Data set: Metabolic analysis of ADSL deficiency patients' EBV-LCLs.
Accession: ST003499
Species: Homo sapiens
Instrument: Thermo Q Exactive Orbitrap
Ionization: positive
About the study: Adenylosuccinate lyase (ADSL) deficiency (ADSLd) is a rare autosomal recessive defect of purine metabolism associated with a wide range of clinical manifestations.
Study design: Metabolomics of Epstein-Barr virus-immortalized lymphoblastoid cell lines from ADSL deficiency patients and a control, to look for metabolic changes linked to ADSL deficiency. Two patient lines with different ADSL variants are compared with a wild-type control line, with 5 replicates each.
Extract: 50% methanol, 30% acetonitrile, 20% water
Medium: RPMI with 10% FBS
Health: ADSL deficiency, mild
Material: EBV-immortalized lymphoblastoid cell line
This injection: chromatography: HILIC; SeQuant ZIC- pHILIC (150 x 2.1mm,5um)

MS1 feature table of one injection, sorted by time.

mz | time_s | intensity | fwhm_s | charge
480.344 | 93 | 4.8e5 | 11 | -
155.107 | 93 | 4.2e5 | 14 | -
111.080 | 93 | 4.1e5 | 10 | -
438.298 | 93 | 4.1e5 | 10 | -
169.086 | 93 | 3.7e5 | 12 | -
494.324 | 93 | 3.7e5 | 9 | -
266.173 | 93 | 3.6e5 | 5 | -
97.065 | 93 | 3.4e5 | 14 | -
836.543 | 93 | 3.1e5 | 15 | -
276.144 | 93 | 3.1e5 | 11 | -
311.233 | 93 | 3.1e5 | 6 | -
562.845 | 93 | 2.6e5 | 8 | -
229.143 | 93 | 2.6e5 | 8 | -
499.339 | 93 | 2.2e5 | 25 | -
241.143 | 93 | 2.2e5 | 10 | -
394.246 | 93 | 2.2e5 | 10 | -
371.327 | 94 | 7.9e5 | 9 | 1
336.201 | 94 | 7.4e5 | 10 | -
278.160 | 94 | 6.0e5 | 6 | -
186.149 | 94 | 5.0e5 | 9 | -
348.202 | 94 | 3.8e5 | 11 | -
227.128 | 94 | 3.7e5 | 11 | -
192.102 | 94 | 3.5e5 | 10 | -
292.175 | 94 | 3.5e5 | 11 | -
838.558 | 94 | 3.3e5 | 20 | -
372.310 | 94 | 3.0e5 | 5 | -
137.096 | 94 | 3.0e5 | 9 | -
730.572 | 94 | 2.1e5 | 15 | -
300.181 | 94 | 1.9e5 | 8 | -
482.360 | 95 | 7.5e5 | 9 | -
183.102 | 95 | 7.1e5 | 10 | -
179.128 | 95 | 5.0e5 | 5 | -
167.107 | 95 | 4.2e5 | 14 | -
304.175 | 95 | 4.1e5 | 9 | -
115.075 | 95 | 3.9e5 | 11 | -
180.102 | 95 | 3.9e5 | 13 | -
153.091 | 95 | 3.8e5 | 16 | -
324.202 | 95 | 3.7e5 | 11 | -
230.175 | 95 | 3.3e5 | 6 | -
536.165 | 95 | 2.7e5 | 13 | -
276.181 | 95 | 2.7e5 | 11 | -
179.107 | 95 | 2.3e5 | 11 | -
690.506 | 95 | 2.2e5 | 18 | -
269.138 | 95 | 2.2e5 | 11 | -
408.368 | 95 | 2.2e5 | 12 | -
123.092 | 95 | 2.1e5 | 11 | -
843.665 | 95 | 2.1e5 | 12 | -
260.149 | 96 | 3.5e5 | 11 | -
272.258 | 96 | 3.1e5 | 5 | -
197.117 | 96 | 3.1e5 | 5 | -
101.060 | 96 | 2.5e5 | 21 | -
777.561 | 96 | 2.2e5 | 9 | -
193.134 | 96 | 2.0e5 | 6 | -
198.149 | 97 | 8.2e5 | 4 | -
217.107 | 97 | 7.1e5 | 299 | -
230.140 | 97 | 6.5e5 | 16 | -
216.159 | 97 | 6.4e5 | 5 | -
261.121 | 97 | 6.2e5 | 7 | -
122.096 | 97 | 5.2e5 | 10 | -
218.139 | 97 | 4.7e5 | 7 | -
167.101 | 97 | 4.4e5 | 9 | -
234.134 | 97 | 4.1e5 | 51 | -
313.176 | 97 | 3.6e5 | 9 | -
201.112 | 97 | 3.1e5 | 6 | -
158.118 | 97 | 3.0e5 | 9 | -
121.101 | 97 | 2.5e5 | 12 | -
256.165 | 97 | 2.3e5 | 11 | -
762.529 | 97 | 2.3e5 | 18 | -
109.065 | 97 | 2.1e5 | 11 | -
164.074 | 97 | 1.8e5 | 7 | -
152.071 | 99 | 8.4e5 | 5 | -
256.175 | 99 | 7.7e5 | 5 | -
231.124 | 99 | 7.4e5 | 14 | -
192.069 | 99 | 7.1e5 | 4 | -
213.113 | 99 | 6.7e5 | 18 | -
228.123 | 99 | 5.8e5 | 5 | -
184.133 | 99 | 5.7e5 | 6 | -
202.144 | 99 | 5.6e5 | 6 | -
225.135 | 99 | 4.6e5 | 7 | -
204.123 | 99 | 4.4e5 | 6 | -
601.334 | 99 | 3.5e5 | 7 | -
144.066 | 99 | 3.4e5 | 5 | -
200.128 | 99 | 3.1e5 | 6 | -
212.127 | 99 | 2.9e5 | 14 | -
187.108 | 99 | 2.6e5 | 15 | -
125.096 | 99 | 2.5e5 | 17 | -
139.075 | 99 | 2.5e5 | 13 | -
198.113 | 99 | 2.1e5 | 7 | -
214.107 | 99 | 1.8e5 | 10 | -
244.154 | 99 | 1.7e5 | 16 | -
328.160 | 100 | 4.9e5 | 6 | -
156.102 | 100 | 4.0e5 | 7 | -
212.084 | 100 | 3.8e5 | 6 | -
202.107 | 100 | 3.4e5 | 16 | -
158.081 | 100 | 2.8e5 | 11 | -
252.144 | 100 | 2.4e5 | 16 | -
546.365 | 100 | 2.3e5 | 7 | -
184.097 | 100 | 2.2e5 | 7 | -
152.107 | 100 | 2.2e5 | 6 | -
226.107 | 100 | 1.3e5 | 14 | -
174.112 | 101 | 3.5e5 | 7 | -
164.067 | 101 | 3.2e5 | 26 | -
494.347 | 101 | 2.3e5 | 16 | -
173.092 | 101 | 1.7e5 | 10 | -
86.060 | 102 | 5.3e5 | 32 | -
213.094 | 102 | 3.0e5 | 20 | -
773.493 | 102 | 2.5e5 | 7 | -
244.118 | 102 | 2.2e5 | 15 | -
213.123 | 102 | 1.8e5 | 9 | -
129.066 | 102 | 1.7e5 | 16 | -
189.123 | 104 | 9.3e5 | 31 | -
242.100 | 104 | 6.6e5 | 10 | -
186.124 | 104 | 1.8e5 | 21 | -
203.103 | 104 | 1.5e5 | 7 | -
235.080 | 105 | 4.6e5 | 32 | -
315.158 | 105 | 4.2e5 | 21 | -
145.097 | 105 | 2.5e5 | 20 | -
386.378 | 105 | 1.9e5 | 12 | -
111.044 | 105 | 1.5e5 | 25 | -
768.549 | 106 | 8.3e5 | 20 | -
250.051 | 106 | 6.3e5 | 32 | -
128.071 | 106 | 3.8e5 | 19 | -
275.104 | 106 | 3.6e5 | 30 | -
186.076 | 106 | 2.3e5 | 21 | -
116.071 | 106 | 1.9e5 | 35 | -
204.087 | 106 | 1.9e5 | 24 | -
475.365 | 106 | 1.9e5 | 36 | -
215.103 | 106 | 1.6e5 | 8 | -
779.577 | 106 | 1.3e5 | 29 | -
755.539 | 107 | 5.1e5 | 37 | -
198.087 | 107 | 3.5e5 | 11 | -
87.511 | 107 | 7.4e4 | 16 | -
200.165 | 107 | 7.3e4 | 9 | -
98.984 | 109 | 4.0e5 | 29 | -
445.165 | 109 | 3.5e5 | 24 | -
413.266 | 109 | 3.3e5 | 40 | -
193.095 | 109 | 3.0e5 | 17 | -
196.080 | 109 | 3.0e5 | 17 | -
235.913 | 109 | 2.6e5 | 12 | -
393.320 | 109 | 2.3e5 | 16 | -
344.035 | 109 | 2.2e5 | 37 | -
176.092 | 109 | 1.7e5 | 13 | -
236.149 | 109 | 1.2e5 | 50 | -
330.008 | 110 | 4.8e5 | 294 | -
214.099 | 110 | 4.2e5 | 26 | -
305.252 | 110 | 3.8e5 | 56 | -
236.073 | 110 | 3.7e5 | 29 | -
146.081 | 110 | 3.5e5 | 19 | -
139.050 | 110 | 2.4e5 | 17 | -
108.081 | 110 | 2.4e5 | 103 | -
123.040 | 110 | 1.8e5 | 26 | -
288.225 | 110 | 1.4e5 | 10 | -
123.092 | 110 | 1.4e5 | 14 | -
161.092 | 110 | 1.4e5 | 11 | -
393.499 | 110 | 1.3e5 | 11 | -
139.018 | 111 | 8.9e5 | 14 | -
97.991 | 111 | 3.0e5 | 16 | -
212.063 | 111 | 1.6e5 | 10 | -
382.201 | 111 | 1.4e5 | 14 | -
216.066 | 112 | 8.1e5 | 31 | -
496.340 | 112 | 4.2e5 | 20 | -
180.044 | 112 | 3.1e5 | 34 | -
152.047 | 112 | 2.3e5 | 29 | -
709.547 | 112 | 1.5e5 | 10 | -
74.096 | 114 | 4.2e5 | 286 | -
146.165 | 114 | 1.9e5 | 21 | -
179.128 | 114 | 1.4e5 | 51 | -
799.638 | 114 | 1.2e5 | 15 | -
101.107 | 114 | 1.1e5 | 10 | -
409.281 | 115 | 1.7e5 | 15 | -
212.128 | 115 | 1.6e5 | 30 | -
393.213 | 115 | 1.4e5 | 16 | -
742.571 | 115 | 1.3e5 | 20 | -
244.191 | 116 | 3.6e5 | 20 | -
111.067 | 116 | 2.9e5 | 36 | -
176.071 | 116 | 2.0e5 | 24 | -
357.088 | 116 | 1.4e5 | 11 | -
132.066 | 116 | 1.2e5 | 40 | -
98.984 | 117 | 2.6e5 | 29 | -
346.032 | 117 | 2.2e5 | 52 | -
274.165 | 117 | 1.7e5 | 14 | -
701.557 | 117 | 1.2e5 | 5 | -
537.166 | 117 | 1.1e5 | 16 | -
173.117 | 117 | 1.0e5 | 9 | -
109.065 | 117 | 9.6e4 | 27 | -
336.202 | 119 | 1.5e5 | 25 | -
272.258 | 119 | 1.2e5 | 14 | -
192.138 | 119 | 1.2e5 | 32 | -
315.174 | 120 | 4.1e5 | 29 | -
97.065 | 120 | 1.4e5 | 19 | -
371.327 | 120 | 1.3e5 | 15 | -
276.181 | 120 | 1.1e5 | 12 | -
95.086 | 120 | 1.0e5 | 11 | -
171.102 | 120 | 8.7e4 | 10 | -
253.155 | 121 | 7.7e5 | 40 | -
219.113 | 121 | 2.0e5 | 25 | -
262.165 | 121 | 1.7e5 | 11 | -
332.999 | 121 | 1.6e5 | 42 | -
148.112 | 121 | 1.3e5 | 27 | -
164.074 | 121 | 1.2e5 | 21 | -
223.133 | 121 | 1.1e5 | 14 | -
202.086 | 121 | 1.0e5 | 20 | -
230.175 | 121 | 9.6e4 | 15 | -
508.376 | 121 | 8.4e4 | 9 | -
343.295 | 122 | 3.6e5 | 21 | -
316.177 | 122 | 1.7e5 | 32 | -
165.091 | 122 | 1.2e5 | 19 | -
288.225 | 122 | 1.2e5 | 6 | -
197.117 | 122 | 1.2e5 | 60 | -
260.149 | 122 | 1.1e5 | 30 | -
209.117 | 122 | 1.1e5 | 5 | -
192.102 | 122 | 9.9e4 | 19 | -
302.160 | 122 | 9.9e4 | 10 | -
275.258 | 122 | 9.5e4 | 33 | -
740.557 | 122 | 9.0e4 | 11 | -
125.096 | 122 | 8.3e4 | 11 | -
292.175 | 124 | 1.2e5 | 14 | -
115.123 | 124 | 9.7e4 | 30 | -
248.150 | 124 | 9.5e4 | 21 | -
360.047 | 124 | 9.4e4 | 17 | -
303.199 | 126 | 9.2e4 | 11 | -
86.096 | 127 | 6.6e5 | 10 | -
880.717 | 127 | 1.5e5 | 46 | 1
101.107 | 127 | 1.3e5 | 26 | -
216.159 | 127 | 1.2e5 | 27 | -
198.149 | 127 | 1.1e5 | 25 | -
163.123 | 127 | 9.7e4 | 19 | -
117.091 | 127 | 7.9e4 | 19 | -
815.693 | 127 | 7.9e4 | 9 | -
269.137 | 127 | 7.6e4 | 6 | -
268.154 | 127 | 7.4e4 | 12 | -
298.274 | 129 | 1.0e5 | 17 | -
188.958 | 129 | 9.2e4 | 28 | -
300.290 | 131 | 3.7e5 | 26 | 1
254.158 | 131 | 1.1e5 | 26 | -
235.169 | 132 | 7.7e4 | 23 | -
155.081 | 134 | 9.2e5 | 27 | 1
195.123 | 134 | 8.3e5 | 26 | 1
161.079 | 134 | 2.7e5 | 26 | -
275.137 | 134 | 1.5e5 | 21 | -
202.144 | 134 | 1.3e5 | 16 | -
110.060 | 135 | 2.5e5 | 30 | -
247.173 | 135 | 1.3e5 | 14 | -
212.105 | 135 | 1.2e5 | 11 | -
140.070 | 135 | 1.0e5 | 6 | -
232.118 | 135 | 8.6e4 | 11 | -
139.095 | 135 | 8.5e4 | 10 | -
152.100 | 135 | 7.3e4 | 9 | -
140.107 | 136 | 1.1e5 | 29 | -
220.182 | 136 | 9.1e4 | 25 | -
208.133 | 137 | 2.8e5 | 27 | -
177.063 | 137 | 2.1e5 | 22 | -
103.955 | 137 | 2.1e5 | 77 | -
133.076 | 137 | 2.0e5 | 30 | -
219.097 | 137 | 1.4e5 | 30 | -
326.378 | 137 | 8.3e4 | 11 | -
138.091 | 139 | 8.3e5 | 24 | -
246.170 | 139 | 8.2e5 | 14 | -
152.071 | 139 | 3.8e5 | 10 | -
192.069 | 139 | 3.8e5 | 6 | -
168.123 | 139 | 3.2e5 | 24 | -
210.110 | 139 | 2.6e5 | 6 | -
144.066 | 139 | 2.2e5 | 14 | -
187.144 | 139 | 1.9e5 | 10 | -
124.076 | 139 | 1.9e5 | 30 | -
72.044 | 139 | 1.8e5 | 27 | -
256.059 | 139 | 1.2e5 | 17 | -
162.128 | 139 | 1.1e5 | 25 | -
206.139 | 139 | 1.1e5 | 19 | -
296.918 | 139 | 1.0e5 | 16 | -
245.150 | 139 | 1.0e5 | 12 | -
133.086 | 139 | 1.0e5 | 31 | -
143.118 | 139 | 9.0e4 | 22 | -
125.096 | 139 | 8.9e4 | 10 | -
214.144 | 139 | 8.5e4 | 12 | -
215.139 | 139 | 7.6e4 | 5 | -
170.118 | 140 | 8.1e5 | 9 | 1
188.128 | 140 | 3.7e5 | 11 | -
242.100 | 140 | 2.5e5 | 14 | -
134.081 | 140 | 2.1e5 | 19 | -
247.167 | 140 | 2.0e5 | 7 | -
144.927 | 140 | 1.8e5 | 25 | -
212.106 | 140 | 1.6e5 | 9 | -
89.060 | 140 | 1.2e5 | 23 | -
318.900 | 140 | 1.2e5 | 15 | -
139.018 | 141 | 3.8e5 | 10 | -
168.946 | 141 | 3.3e5 | 26 | -
274.910 | 141 | 2.0e5 | 14 | -
298.097 | 141 | 1.4e5 | 17 | -
174.055 | 141 | 1.1e5 | 9 | -
296.051 | 141 | 9.1e4 | 12 | -
260.186 | 141 | 8.3e4 | 7 | -
527.435 | 141 | 8.0e4 | 20 | -
159.076 | 141 | 7.7e4 | 21 | -
234.918 | 142 | 3.9e5 | 20 | -
176.092 | 142 | 9.5e4 | 26 | -
90.055 | 142 | 7.9e4 | 22 | -
212.033 | 144 | 7.2e4 | 10 | -
151.112 | 145 | 7.7e4 | 8 | -
251.185 | 147 | 5.2e5 | 304 | -
120.102 | 147 | 2.2e5 | 30 | -
276.196 | 147 | 2.0e5 | 34 | -
190.957 | 147 | 1.0e5 | 25 | -
215.125 | 149 | 3.8e5 | 14 | -
205.108 | 149 | 2.5e5 | 39 | -
335.158 | 149 | 2.2e5 | 16 | -
360.047 | 149 | 1.0e5 | 9 | -
283.175 | 149 | 1.0e5 | 10 | -
130.123 | 149 | 9.8e4 | 14 | -
158.096 | 149 | 8.6e4 | 13 | -
251.164 | 149 | 7.8e4 | 13 | -
405.199 | 150 | 5.3e5 | 83 | -
249.134 | 150 | 4.3e5 | 39 | -
125.107 | 150 | 3.4e5 | 13 | -
208.108 | 150 | 3.2e5 | 21 | -
526.431 | 150 | 1.8e5 | 112 | -
250.988 | 150 | 1.5e5 | 39 | -
781.637 | 150 | 1.0e5 | 9 | -
191.128 | 150 | 9.3e4 | 25 | -
232.108 | 150 | 9.1e4 | 5 | -
520.509 | 150 | 8.7e4 | 6 | -
358.050 | 150 | 8.6e4 | 28 | -
332.185 | 151 | 3.7e5 | 162 | 1
408.368 | 151 | 3.0e5 | 40 | -
273.167 | 151 | 2.9e5 | 15 | -
354.285 | 151 | 2.6e5 | 36 | -
98.984 | 151 | 2.5e5 | 21 | -
198.185 | 151 | 1.7e5 | 45 | -
336.311 | 151 | 1.5e5 | 13 | -
338.161 | 151 | 1.5e5 | 14 | -
512.416 | 151 | 1.3e5 | 43 | -
235.154 | 151 | 1.1e5 | 40 | -
483.409 | 151 | 1.1e5 | 14 | -
252.189 | 151 | 1.1e5 | 16 | -
537.166 | 151 | 9.6e4 | 11 | -
117.066 | 151 | 7.7e4 | 14 | -
394.353 | 152 | 5.0e5 | 50 | -
344.228 | 152 | 4.0e5 | 15 | -
388.254 | 152 | 3.6e5 | 35 | -
151.032 | 152 | 3.3e5 | 10 | -
350.326 | 152 | 3.3e5 | 36 | 1
136.112 | 152 | 2.7e5 | 297 | -
271.166 | 152 | 2.6e5 | 49 | -
468.389 | 152 | 2.4e5 | 38 | -
383.218 | 152 | 2.3e5 | 43 | -
364.342 | 152 | 2.3e5 | 23 | -
380.337 | 152 | 2.2e5 | 84 | -
191.093 | 152 | 2.1e5 | 20 | -
496.421 | 152 | 1.7e5 | 26 | -
365.207 | 152 | 1.5e5 | 11 | -
439.382 | 152 | 1.3e5 | 40 | -
273.135 | 152 | 1.3e5 | 25 | -
201.160 | 152 | 1.1e5 | 11 | -
200.201 | 152 | 1.1e5 | 13 | -
862.624 | 152 | 1.0e5 | 9 | -
309.227 | 152 | 9.5e4 | 24 | -
370.234 | 152 | 8.3e4 | 25 | -
194.129 | 152 | 7.9e4 | 45 | -
400.244 | 154 | 7.7e5 | 23 | 1
313.176 | 154 | 6.7e5 | 13 | -
244.191 | 154 | 6.6e5 | 6 | -
256.165 | 154 | 6.6e5 | 8 | -
151.123 | 154 | 6.3e5 | 254 | -
270.181 | 154 | 5.6e5 | 6 | -
226.180 | 154 | 5.2e5 | 8 | -
461.348 | 154 | 4.8e5 | 14 | -
123.092 | 154 | 3.6e5 | 10 | -
240.171 | 154 | 3.5e5 | 9 | -
145.986 | 154 | 3.3e5 | 151 | -
193.134 | 154 | 3.2e5 | 15 | -
272.150 | 154 | 3.1e5 | 13 | -
300.202 | 154 | 3.0e5 | 15 | -
295.166 | 154 | 2.9e5 | 13 | -
208.119 | 154 | 2.9e5 | 6 | -
237.911 | 154 | 2.8e5 | 13 | -
337.177 | 154 | 2.7e5 | 6 | -
191.081 | 154 | 2.7e5 | 8 | -
227.175 | 154 | 2.5e5 | 9 | -
330.203 | 154 | 2.2e5 | 10 | -
262.144 | 154 | 2.2e5 | 9 | -
254.139 | 154 | 2.2e5 | 10 | -
314.160 | 154 | 1.8e5 | 8 | -
286.201 | 154 | 1.7e5 | 15 | -
476.307 | 154 | 1.7e5 | 19 | -
780.634 | 154 | 1.6e5 | 18 | -
182.118 | 154 | 1.3e5 | 14 | -
151.087 | 154 | 1.3e5 | 8 | -
240.159 | 154 | 1.2e5 | 15 | -
268.154 | 154 | 1.2e5 | 23 | -
288.144 | 154 | 9.8e4 | 31 | -
286.165 | 154 | 9.7e4 | 18 | -
570.457 | 154 | 9.1e4 | 30 | -
306.181 | 155 | 9.3e5 | 5 | -
524.371 | 155 | 7.6e5 | 5 | -
100.076 | 155 | 7.5e5 | 46 | -
482.324 | 155 | 7.2e5 | 5 | -
214.253 | 155 | 7.1e5 | 6 | -
522.356 | 155 | 6.7e5 | 5 | -
127.087 | 155 | 5.9e5 | 6 | -
466.329 | 155 | 5.2e5 | 4 | -
